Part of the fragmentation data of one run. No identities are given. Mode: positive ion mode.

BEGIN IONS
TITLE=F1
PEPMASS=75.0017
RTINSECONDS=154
53.040 4
75.001 100
END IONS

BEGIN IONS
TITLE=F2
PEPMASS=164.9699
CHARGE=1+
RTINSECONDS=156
56.941 10
56.964 17
68.983 16
78.997 12
84.957 38
86.952 76
88.969 75
88.996 24
89.968 15
90.946 11
90.993 13
96.922 9
97.957 32
100.933 100
102.968 47
104.933 15
104.993 50
116.991 17
117.028 24
132.983 26
133.024 17
134.901 10
135.944 13
136.938 8
146.916 17
146.930 15
146.958 56
147.004 17
END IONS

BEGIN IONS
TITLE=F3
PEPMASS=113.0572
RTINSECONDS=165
55.973 1
56.942 6
68.982 3
84.959 36
87.938 4
89.938 4
95.009 31
113.057 100
END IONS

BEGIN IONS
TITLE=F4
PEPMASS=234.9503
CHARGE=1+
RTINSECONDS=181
88.906 21
114.907 13
126.945 11
134.940 25
135.013 9
142.914 13
145.017 19
170.931 46
170.984 15
171.008 14
172.918 38
183.879 9
187.024 34
188.125 12
188.961 12
189.138 38
190.123 25
190.943 34
191.900 38
198.939 63
198.967 10
202.850 15
203.068 4
216.938 100
217.191 8
END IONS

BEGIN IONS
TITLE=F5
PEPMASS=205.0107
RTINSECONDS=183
84.958 11
106.951 6
109.025 3
124.964 8
127.037 14
130.886 6
154.974 13
165.942 5
168.949 3
168.992 9
172.936 8
172.987 44
173.024 4
176.961 4
186.977 6
187.000 100
187.050 2
189.151 3
205.012 100
END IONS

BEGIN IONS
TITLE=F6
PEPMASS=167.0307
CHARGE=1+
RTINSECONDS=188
58.943 2
76.952 2
84.958 28
86.948 3
88.952 11
88.968 2
93.066 6
102.929 4
104.947 10
104.980 5
104.990 5
106.978 3
114.952 4
116.927 2
116.993 50
119.009 100
120.951 9
120.992 4
130.984 4
133.015 8
135.006 30
136.984 3
137.006 16
138.963 11
148.982 5
149.019 41
149.926 6
158.017 2
END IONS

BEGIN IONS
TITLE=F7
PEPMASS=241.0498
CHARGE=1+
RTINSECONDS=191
146.928 6
148.966 4
176.951 5
176.994 3
191.012 100
191.203 2
192.990 5
194.970 9
207.005 13
220.953 10
222.909 17
222.964 7
224.938 9
END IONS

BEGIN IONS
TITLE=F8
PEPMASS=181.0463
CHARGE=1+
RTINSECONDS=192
84.959 100
88.952 11
100.948 7
101.988 6
102.979 3
102.992 7
103.014 6
116.931 22
116.978 16
118.982 12
119.008 79
121.008 25
132.920 7
133.025 16
133.048 15
134.940 42
134.972 5
135.003 4
136.954 4
144.995 10
149.020 46
149.043 10
150.963 18
151.023 5
162.934 14
162.998 14
163.034 10
163.060 21
END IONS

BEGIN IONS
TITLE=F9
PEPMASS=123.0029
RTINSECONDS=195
77.000 1
84.956 5
94.953 6
95.008 51
104.972 7
104.986 10
107.953 11
113.022 3
123.002 100
END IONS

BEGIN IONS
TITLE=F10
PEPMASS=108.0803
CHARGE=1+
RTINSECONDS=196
59.006 5
60.011 10
60.030 3
65.037 2
67.052 3
68.952 5
74.928 1
76.007 9
76.027 3
76.994 5
77.016 11
84.960 13
89.952 7
89.968 8
90.041 8
100.953 1
108.080 100
END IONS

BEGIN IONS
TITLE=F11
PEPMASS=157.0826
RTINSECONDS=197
78.982 4
90.981 4
92.901 2
92.948 5
92.965 1
101.006 3
124.924 3
124.999 5
128.996 7
138.965 15
139.000 10
139.014 7
140.950 8
154.956 3
157.084 100
END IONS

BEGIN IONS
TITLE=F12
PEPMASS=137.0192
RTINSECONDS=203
60.938 4
80.991 2
86.963 8
88.996 9
90.947 20
92.965 2
100.930 5
108.939 7
118.919 2
118.943 3
118.989 13
119.008 37
119.067 1
119.076 1
127.939 2
137.019 100
END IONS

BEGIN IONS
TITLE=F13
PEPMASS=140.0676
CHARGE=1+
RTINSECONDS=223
53.000 11
68.049 5
78.984 12
80.994 4
93.963 8
96.077 54
107.979 17
127.137 2
136.928 4
140.067 100
END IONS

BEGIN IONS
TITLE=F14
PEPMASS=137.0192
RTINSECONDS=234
61.025 2
68.983 3
74.929 7
80.945 12
80.977 1
80.992 8
86.962 2
88.997 4
90.950 13
101.008 13
105.007 4
116.983 3
118.917 7
118.950 1
118.987 20
119.009 27
137.019 100
END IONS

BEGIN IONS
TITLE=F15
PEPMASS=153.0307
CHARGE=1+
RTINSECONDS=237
58.064 5
58.943 20
59.069 6
61.041 11
75.001 15
76.994 6
81.962 8
84.960 86
86.947 10
88.952 53
88.981 21
90.994 22
92.978 5
93.010 26
97.959 16
102.994 23
103.004 14
104.958 38
105.008 15
106.985 12
107.027 19
116.928 7
120.954 18
122.968 100
134.965 13
134.979 14
135.018 11
139.013 5
END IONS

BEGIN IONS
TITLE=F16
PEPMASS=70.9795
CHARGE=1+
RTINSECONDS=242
56.965 34
56.989 2
56.999 1
70.980 100
END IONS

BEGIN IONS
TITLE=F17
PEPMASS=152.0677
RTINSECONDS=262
56.990 1
67.014 8
84.957 10
102.008 3
108.041 15
116.984 6
119.983 2
133.959 2
142.920 5
152.067 100
END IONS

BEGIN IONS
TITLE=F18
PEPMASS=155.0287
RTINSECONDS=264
84.958 4
95.007 6
108.985 4
113.017 3
122.926 7
123.003 100
124.962 2
126.931 3
127.036 3
136.931 11
137.007 6
141.017 2
155.029 69
END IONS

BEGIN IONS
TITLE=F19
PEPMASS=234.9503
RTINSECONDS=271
152.072 1
175.021 7
175.057 1
184.883 15
189.008 4
189.042 1
198.937 3
202.926 8
202.951 5
216.910 6
216.939 21
216.975 6
218.933 9
234.951 100
END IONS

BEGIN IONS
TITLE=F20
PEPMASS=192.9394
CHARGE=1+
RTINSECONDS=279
60.987 6
70.980 24
71.011 14
72.935 5
74.950 9
84.959 100
86.963 3
87.041 9
104.994 3
114.972 12
116.995 5
118.013 9
128.966 42
131.006 7
142.965 7
143.937 9
146.935 4
148.952 12
160.978 3
160.996 4
174.993 9
175.027 11
175.090 16
175.128 4
END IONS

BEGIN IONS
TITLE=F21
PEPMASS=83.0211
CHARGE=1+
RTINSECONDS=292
53.036 100
54.947 43
55.053 62
68.951 95
END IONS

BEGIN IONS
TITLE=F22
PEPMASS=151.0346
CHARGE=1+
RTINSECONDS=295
56.942 2
61.928 4
68.979 11
75.000 10
84.960 10
86.964 20
88.966 12
88.999 15
94.961 8
95.007 3
101.005 4
102.925 4
103.014 100
103.869 3
104.927 5
104.960 11
105.019 3
109.028 11
116.931 6
119.008 27
121.007 3
122.949 8
125.935 5
133.025 30
134.941 12
144.081 3
END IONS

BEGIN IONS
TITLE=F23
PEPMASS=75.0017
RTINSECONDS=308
74.931 73
74.950 13
74.976 2
75.001 100
75.040 10
END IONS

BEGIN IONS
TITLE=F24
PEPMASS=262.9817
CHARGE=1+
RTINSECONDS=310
59.069 21
69.033 20
80.048 24
84.956 49
95.081 31
99.030 43
124.939 21
140.987 9
146.035 8
155.040 17
156.890 100
167.001 17
174.986 18
180.927 19
182.860 19
182.909 26
182.928 14
184.922 34
198.909 30
198.936 44
201.973 22
207.895 22
212.943 84
218.940 15
226.908 14
230.949 11
230.969 9
244.993 15
END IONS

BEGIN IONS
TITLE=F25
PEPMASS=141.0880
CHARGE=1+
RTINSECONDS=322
64.932 15
72.984 22
76.997 39
78.983 27
79.013 100
84.956 9
86.956 3
94.964 13
95.005 22
96.924 39
97.077 13
108.926 48
108.976 50
108.998 6
109.022 17
109.046 3
122.928 9
122.944 4
134.908 21
134.937 15
136.935 10
END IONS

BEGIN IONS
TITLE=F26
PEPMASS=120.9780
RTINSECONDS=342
61.037 4
70.981 10
77.017 2
84.960 69
88.952 100
88.990 7
90.998 2
93.013 21
97.984 2
102.970 56
103.006 24
103.035 4
106.960 3
111.987 4
END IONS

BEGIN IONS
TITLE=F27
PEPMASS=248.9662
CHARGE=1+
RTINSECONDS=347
84.959 18
110.976 18
115.006 5
116.957 4
123.050 9
124.990 7
142.913 18
152.902 9
156.891 18
158.977 8
160.007 6
161.092 5
170.939 5
178.891 12
182.932 6
184.961 32
186.934 7
198.932 71
202.916 36
203.021 19
211.088 12
212.945 100
212.998 9
216.907 32
216.952 17
216.991 9
220.925 16
230.951 26
END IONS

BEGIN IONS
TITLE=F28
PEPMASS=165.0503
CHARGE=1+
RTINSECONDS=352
56.942 33
68.982 22
69.983 3
73.001 5
74.953 8
84.962 4
86.952 41
88.968 100
88.995 10
100.932 52
101.008 18
103.014 23
104.011 4
104.993 12
108.079 4
114.983 5
116.993 10
119.010 10
122.094 4
130.942 7
133.022 14
134.943 5
135.025 4
142.092 5
144.994 3
146.935 6
146.958 9
147.000 7
END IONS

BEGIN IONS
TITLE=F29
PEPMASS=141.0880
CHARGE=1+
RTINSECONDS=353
59.007 28
79.014 100
80.944 89
80.993 2
94.956 37
95.006 56
95.033 5
97.935 8
109.024 18
109.038 14
122.917 18
122.991 84
123.005 18
END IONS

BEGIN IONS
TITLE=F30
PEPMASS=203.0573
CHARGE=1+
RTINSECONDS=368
56.964 11
69.067 4
74.933 4
84.958 31
100.990 5
102.967 6
104.958 7
115.005 7
120.953 16
122.968 27
124.969 3
128.985 6
134.966 5
136.983 6
138.962 11
152.979 100
156.974 5
166.995 33
170.986 13
203.054 6
END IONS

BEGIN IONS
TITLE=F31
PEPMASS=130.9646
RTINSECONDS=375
84.959 100
98.953 7
102.937 4
102.997 19
130.964 67
END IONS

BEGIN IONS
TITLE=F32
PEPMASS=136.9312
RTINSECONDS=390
80.943 9
80.990 8
81.975 3
84.959 2
86.954 6
90.951 17
90.974 3
92.965 8
92.999 7
103.003 4
108.944 1
112.883 2
116.985 13
118.987 14
119.008 51
120.011 1
136.933 100
END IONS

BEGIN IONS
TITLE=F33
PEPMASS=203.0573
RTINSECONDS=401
84.959 2
104.956 2
115.000 2
134.942 4
152.981 4
166.994 3
170.990 51
185.005 100
185.046 6
203.058 31
END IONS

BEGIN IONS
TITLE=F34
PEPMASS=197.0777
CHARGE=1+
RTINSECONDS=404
84.959 43
84.975 8
99.053 27
102.943 8
103.013 16
103.028 9
120.969 23
130.964 17
132.898 10
133.022 18
133.033 11
133.931 40
134.986 37
146.958 100
147.038 40
149.016 26
150.946 26
150.970 32
161.025 36
162.923 33
164.940 10
164.961 40
165.035 9
166.931 38
166.974 11
178.909 20
178.972 31
197.074 41
END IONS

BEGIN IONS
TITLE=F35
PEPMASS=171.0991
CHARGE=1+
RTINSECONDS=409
56.963 11
58.030 9
60.078 7
67.002 6
68.982 5
84.958 4
89.960 4
90.993 6
95.031 4
104.958 9
105.010 12
109.066 5
116.930 7
118.920 6
118.939 10
120.008 5
120.955 5
121.004 56
122.968 100
124.937 5
126.092 5
126.943 4
130.916 12
135.020 27
138.962 33
139.015 10
152.979 42
153.029 4
END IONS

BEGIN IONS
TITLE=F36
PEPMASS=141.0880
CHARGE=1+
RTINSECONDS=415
76.929 14
76.994 11
79.013 100
84.960 54
84.975 8
89.017 32
90.899 25
90.981 56
91.031 3
92.945 58
96.925 47
97.077 8
107.008 22
108.926 45
108.977 56
109.023 64
109.093 6
111.043 43
111.956 45
113.023 15
122.914 26
122.951 90
122.986 5
123.009 4
END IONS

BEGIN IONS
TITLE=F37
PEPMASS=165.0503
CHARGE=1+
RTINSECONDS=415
56.942 46
68.981 12
82.987 9
84.960 34
86.952 68
87.020 7
88.911 11
88.968 100
88.998 14
100.932 85
100.952 12
101.032 6
101.934 8
102.969 9
103.013 27
104.991 5
115.012 10
116.995 14
117.030 28
119.011 9
128.937 4
132.903 9
133.025 11
137.914 5
146.930 9
146.958 15
147.004 9
147.036 7
END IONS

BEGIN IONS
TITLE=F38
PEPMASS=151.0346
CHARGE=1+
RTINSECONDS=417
55.051 13
62.989 11
72.985 11
73.004 19
75.001 27
84.959 13
86.955 25
88.996 39
103.014 100
109.066 16
118.963 9
119.007 47
120.987 7
132.981 13
133.021 35
133.957 4
END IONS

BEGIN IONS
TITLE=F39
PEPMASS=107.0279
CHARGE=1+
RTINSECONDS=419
55.016 8
59.008 31
59.051 4
62.981 5
74.931 9
75.003 100
77.005 10
77.015 8
77.036 9
78.952 13
88.952 13
89.019 8
END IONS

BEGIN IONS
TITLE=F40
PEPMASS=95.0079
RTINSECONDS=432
62.982 1
75.000 2
76.995 12
77.006 6
82.958 11
82.991 1
92.992 9
95.008 100
END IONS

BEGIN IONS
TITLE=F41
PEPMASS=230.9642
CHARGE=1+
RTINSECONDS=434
60.985 13
84.959 100
120.049 7
124.937 4
134.942 16
136.983 12
138.987 12
139.007 3
151.920 16
154.948 10
156.888 26
159.012 6
160.107 11
162.937 11
163.063 8
166.956 29
173.042 8
180.975 98
182.934 42
182.987 14
183.895 14
186.923 6
198.909 10
198.940 47
198.983 8
199.059 13
212.947 20
214.943 3
END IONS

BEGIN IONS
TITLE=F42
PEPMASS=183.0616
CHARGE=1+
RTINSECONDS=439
67.055 19
68.940 12
79.051 10
82.982 8
84.960 50
86.960 48
88.910 45
95.081 15
100.953 41
106.987 36
108.959 19
111.044 24
114.970 18
116.989 32
117.030 21
118.922 22
118.964 37
119.008 49
123.079 30
133.024 100
136.929 36
146.927 13
146.969 35
150.949 22
150.982 16
151.033 16
164.872 13
164.923 27
END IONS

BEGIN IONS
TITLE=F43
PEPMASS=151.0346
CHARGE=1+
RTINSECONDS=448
59.008 7
60.984 4
68.997 11
72.066 3
73.002 11
75.001 12
84.958 29
86.961 36
88.997 39
92.003 6
100.951 5
102.018 7
103.014 100
104.959 10
104.994 17
119.010 16
122.946 8
132.906 3
133.025 49
END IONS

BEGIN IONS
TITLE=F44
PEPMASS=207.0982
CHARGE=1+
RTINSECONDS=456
56.963 12
58.065 17
58.958 10
70.978 30
83.020 3
84.960 100
85.942 30
100.990 17
112.985 9
116.943 27
126.960 31
128.958 16
128.985 31
132.990 11
134.900 17
134.919 27
137.069 54
137.102 5
142.977 24
156.954 32
156.976 27
158.122 8
162.949 12
174.936 48
174.981 6
178.924 11
188.929 32
192.964 14
END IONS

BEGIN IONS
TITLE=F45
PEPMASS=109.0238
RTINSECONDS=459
68.981 3
72.953 5
76.928 5
76.999 12
79.013 11
84.960 10
95.007 8
99.964 10
101.006 2
102.009 5
107.004 2
109.024 100
END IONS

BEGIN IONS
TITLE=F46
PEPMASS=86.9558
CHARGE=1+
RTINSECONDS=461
54.946 31
68.981 77
69.018 3
81.962 10
86.958 100
END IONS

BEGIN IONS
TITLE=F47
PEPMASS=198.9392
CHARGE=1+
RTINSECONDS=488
81.069 7
84.959 100
85.029 10
88.952 14
91.051 8
92.056 5
106.977 4
118.988 4
120.953 18
121.101 6
124.937 9
136.954 6
136.985 8
138.962 8
138.983 5
148.955 7
149.870 5
150.961 25
150.994 7
152.911 8
153.086 6
154.948 8
166.959 38
168.999 6
170.945 6
180.917 5
180.973 13
181.022 4
END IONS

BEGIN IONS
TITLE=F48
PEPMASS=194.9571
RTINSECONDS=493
84.958 51
84.989 2
97.029 5
114.963 28
115.004 2
116.983 38
130.942 6
130.964 77
131.117 4
144.979 14
148.951 2
149.011 13
149.061 5
149.091 5
150.955 5
155.945 10
162.917 20
162.949 16
162.967 12
162.991 100
163.015 20
164.973 6
169.926 20
174.970 6
177.031 27
177.145 15
177.900 14
END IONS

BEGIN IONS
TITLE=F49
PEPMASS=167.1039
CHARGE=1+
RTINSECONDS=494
56.964 13
58.941 14
59.046 11
64.995 6
72.988 6
76.933 7
84.959 100
86.945 6
88.952 63
90.968 8
93.010 7
102.929 4
104.947 16
104.966 10
105.009 13
106.972 19
106.984 9
116.928 7
116.984 8
117.018 6
120.949 4
121.004 6
121.932 4
132.938 14
134.960 6
135.019 27
136.982 15
138.958 4
END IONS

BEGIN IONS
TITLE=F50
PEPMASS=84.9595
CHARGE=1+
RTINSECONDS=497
56.964 17
56.994 1
68.026 11
84.960 100
END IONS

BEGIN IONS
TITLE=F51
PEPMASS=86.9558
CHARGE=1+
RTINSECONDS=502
55.002 24
55.010 5
56.965 71
58.960 77
68.981 100
69.934 54
86.953 21
END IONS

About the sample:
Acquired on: 6545 Q-TOF LC/MS
Sample: run type: blank
Data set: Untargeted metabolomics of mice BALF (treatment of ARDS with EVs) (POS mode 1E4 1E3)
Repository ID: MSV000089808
